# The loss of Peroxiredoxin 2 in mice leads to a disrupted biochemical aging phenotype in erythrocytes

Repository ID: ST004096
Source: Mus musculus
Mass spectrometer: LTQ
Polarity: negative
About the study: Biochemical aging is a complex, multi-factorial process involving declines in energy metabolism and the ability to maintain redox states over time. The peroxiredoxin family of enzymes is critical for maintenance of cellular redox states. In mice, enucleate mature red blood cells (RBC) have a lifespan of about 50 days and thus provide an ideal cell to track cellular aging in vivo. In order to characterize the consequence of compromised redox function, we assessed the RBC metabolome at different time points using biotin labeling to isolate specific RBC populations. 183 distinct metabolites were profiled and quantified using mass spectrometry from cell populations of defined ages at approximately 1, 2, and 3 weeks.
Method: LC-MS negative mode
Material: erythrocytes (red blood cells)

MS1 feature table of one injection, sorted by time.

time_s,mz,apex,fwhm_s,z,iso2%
43,756.2,7.6e3,4,-,-
44,108.1,1.3e4,14,-,-
44,794.0,1.2e4,2,-,-
44,345.7,1.0e4,5,-,-
44,103.2,9.8e3,22,-,-
44,536.9,9.2e3,2,-,-
44,278.8,1.2e4,2,-,-
44,386.7,9.5e3,2,-,-
44,492.3,6.9e3,3,-,-
45,249.1,8.2e3,3,-,-
45,321.1,5.3e3,4,-,-
45,155.2,5.2e3,4,-,-
45,190.2,3.7e3,4,-,-
45,415.0,3.0e3,2,-,-
45,264.1,2.0e3,2,-,-
45,377.1,5.1e3,3,-,-
45,343.2,3.3e3,3,-,-
45,527.7,3.0e3,2,-,-
45,339.1,2.9e3,2,-,-
45,400.1,2.7e3,3,-,-
45,359.0,2.3e3,2,-,-
45,239.1,2.3e3,3,-,-
45,502.3,2.2e3,2,-,-
45,265.0,2.0e3,1,-,-
46,148.4,9.6e3,5,-,-
46,220.1,8.2e3,3,-,-
46,340.9,7.2e3,2,-,-
46,192.1,5.1e3,3,-,-
46,293.6,3.0e3,1,-,-
46,357.1,3.0e3,3,-,-
46,257.2,2.2e3,2,-,-
46,204.1,1.3e3,2,-,-
46,152.9,1.3e4,3,-,-
46,612.7,1.1e4,2,-,-
46,338.1,7.0e3,2,-,-
46,443.8,4.9e3,5,-,-
46,401.2,3.6e3,2,1,-
46,341.9,3.1e3,2,-,-
46,304.2,2.8e3,3,-,-
46,650.8,2.4e3,2,1,-
46,540.9,1.7e3,4,-,-
46,508.9,1.2e3,2,-,-
46,663.8,1.1e3,3,-,-
47,225.8,1.4e4,3,-,-
47,409.1,1.2e4,2,-,-
47,210.0,3.3e3,3,-,-
47,142.2,2.2e3,21,-,-
47,203.0,2.1e3,3,-,-
47,460.2,1.0e3,3,-,-
47,114.2,1.3e4,3,-,-
47,195.1,9.0e3,3,-,-
47,176.1,4.1e3,5,-,-
47,451.9,1.9e3,4,-,-
47,194.1,1.7e3,3,-,-
47,959.5,1.6e3,1,-,-
47,379.4,1.4e3,4,-,-
47,579.8,1.2e3,1,-,-
47,567.1,1.1e3,3,-,-
48,445.8,1.3e4,3,1,12
48,368.1,1.2e4,3,-,-
48,448.9,9.8e3,3,-,-
48,207.1,7.8e3,4,-,-
48,532.8,7.2e3,3,1,-
48,435.5,6.7e3,3,-,-
48,483.8,2.4e3,3,-,-
48,691.2,1.9e3,2,-,-
48,675.2,1.7e3,3,-,-
48,676.1,1.3e3,2,-,-
48,724.2,1.1e3,2,-,-
48,429.7,1.1e4,3,-,-
48,253.2,9.6e3,3,-,-
48,384.0,8.1e3,3,-,-
48,391.3,6.1e3,3,-,-
48,715.1,4.0e3,2,1,-
48,468.1,3.7e3,3,-,-
48,209.1,3.2e3,5,-,-
48,731.0,2.8e3,2,1,-
48,380.1,1.7e3,5,-,-
48,999.6,1.5e3,2,-,-
48,392.7,1.5e3,4,-,-
48,796.0,1.4e3,4,-,-
48,599.8,1.2e3,2,-,-
48,295.8,1.2e3,4,-,-
48,467.6,4.8e3,5,-,-
48,206.6,3.9e3,4,-,-
48,311.1,1.7e3,6,-,-
48,402.0,1.3e3,3,-,-
48,414.1,1.2e3,3,-,-
48,469.4,1.1e3,3,-,-
48,426.0,1.1e3,3,-,-
48,353.1,1.1e3,2,-,-
49,804.0,1.8e3,2,1,-
49,258.3,1.8e3,2,-,-
49,535.0,1.8e3,3,-,-
49,423.9,1.8e3,2,-,-
49,377.9,1.6e3,2,-,-
49,519.9,1.5e3,2,-,-
49,921.9,1.4e3,3,-,-
49,612.2,1.2e3,3,-,-
49,333.7,1.1e3,9,-,-
49,597.1,1.0e3,2,-,-
49,457.1,6.2e3,3,1,12
49,273.8,6.2e3,3,-,-
49,275.9,3.6e3,5,-,-
49,244.1,3.5e3,3,-,-
49,260.1,2.6e3,3,-,-
49,364.2,2.2e3,4,-,-
49,612.9,1.2e3,2,-,-
49,301.0,1.1e3,9,-,-
49,481.9,1.1e3,2,-,-
50,311.9,1.0e4,3,1,-
50,227.2,9.3e3,7,-,-
50,274.1,5.8e3,4,-,-
50,243.1,3.1e3,4,-,-
50,316.2,2.2e3,2,-,-
50,110.2,1.6e3,6,-,-
50,564.2,1.5e3,5,-,-
50,457.0,5.3e3,4,1,14
50,175.1,4.7e3,4,-,-
50,267.1,2.9e3,4,-,-
50,326.0,1.7e3,3,-,-
50,282.3,1.1e3,5,-,-
51,502.8,7.5e3,5,-,-
52,134.4,6.1e3,8,-,-
52,351.0,1.7e3,6,-,-
53,360.1,9.0e3,2,1,17
53,618.1,3.2e3,3,1,-
53,266.6,1.4e3,2,-,-
53,286.1,1.2e3,4,-,-
54,288.2,1.2e4,2,1,-
54,111.2,2.0e3,4,-,-
54,725.9,1.1e3,4,-,-
54,588.2,1.0e3,2,-,-
54,665.0,6.7e3,3,1,18
54,279.5,3.0e3,3,-,-
54,726.4,1.7e3,2,-,-
54,710.6,1.5e3,3,-,-
54,643.1,1.4e3,3,1,-
54,321.4,1.1e3,5,-,-
54,280.3,1.0e3,4,-,-
55,530.1,3.8e3,2,1,-
55,543.8,2.5e3,4,-,-
55,506.0,1.8e3,3,-,-
55,330.3,1.4e3,6,-,-
56,259.0,1.1e3,7,-,-
56,558.1,1.8e3,2,-,-
56,297.3,1.5e3,7,-,-
56,507.1,1.0e3,5,-,-
57,302.9,4.9e3,3,1,-
57,235.1,2.1e3,2,-,-
57,247.9,2.0e3,4,-,-
57,251.1,1.6e3,4,-,-
57,196.1,3.0e3,3,-,-
57,202.0,2.2e3,3,-,-
57,536.1,1.5e3,4,-,-
57,204.1,1.4e3,7,-,-
57,688.0,1.0e3,2,-,-
58,242.2,1.3e4,3,1,-
58,359.9,7.2e3,3,1,16
58,263.2,2.5e3,4,-,-
58,156.2,2.2e3,20,-,-
58,726.6,1.9e3,3,1,-
58,545.0,1.1e3,6,-,-
58,262.3,1.0e3,5,-,-
58,316.4,1.5e3,10,-,-
58,224.1,2.4e3,3,-,-
58,523.0,1.1e3,3,-,-
60,160.4,2.3e3,3,-,-
60,804.1,1.1e3,3,-,-
60,222.7,3.0e3,7,-,-
60,328.4,1.3e3,3,-,-
62,127.2,7.8e3,7,-,-
62,315.7,1.0e3,2,-,-
62,283.2,6.9e3,5,1,-
62,245.0,6.6e3,3,-,-
63,200.2,3.0e3,4,-,-
63,320.3,2.3e3,3,-,-
63,222.2,1.9e3,3,-,-
64,351.2,1.0e3,4,-,-
64,244.0,1.1e3,4,-,-
65,111.3,4.2e3,3,-,-
65,160.2,1.8e3,4,-,-
65,246.9,1.7e3,4,-,-
65,267.3,1.1e3,7,-,-
65,224.1,2.9e3,3,-,-
65,239.1,1.4e3,3,-,-
65,285.3,1.1e3,6,-,-
65,240.1,9.8e2,5,-,-
66,338.1,3.3e3,4,1,-
66,196.9,9.6e3,3,1,-
66,212.2,4.9e3,3,-,-
66,325.1,2.5e3,3,1,-
66,235.0,2.4e3,4,-,-
66,341.1,2.2e3,3,1,26
66,251.0,1.9e3,4,-,-
66,302.0,1.8e3,4,-,-
66,631.0,1.1e3,3,-,-
66,335.3,1.0e3,5,-,-
66,514.9,9.8e2,3,1,-
67,167.1,7.7e3,4,-,-
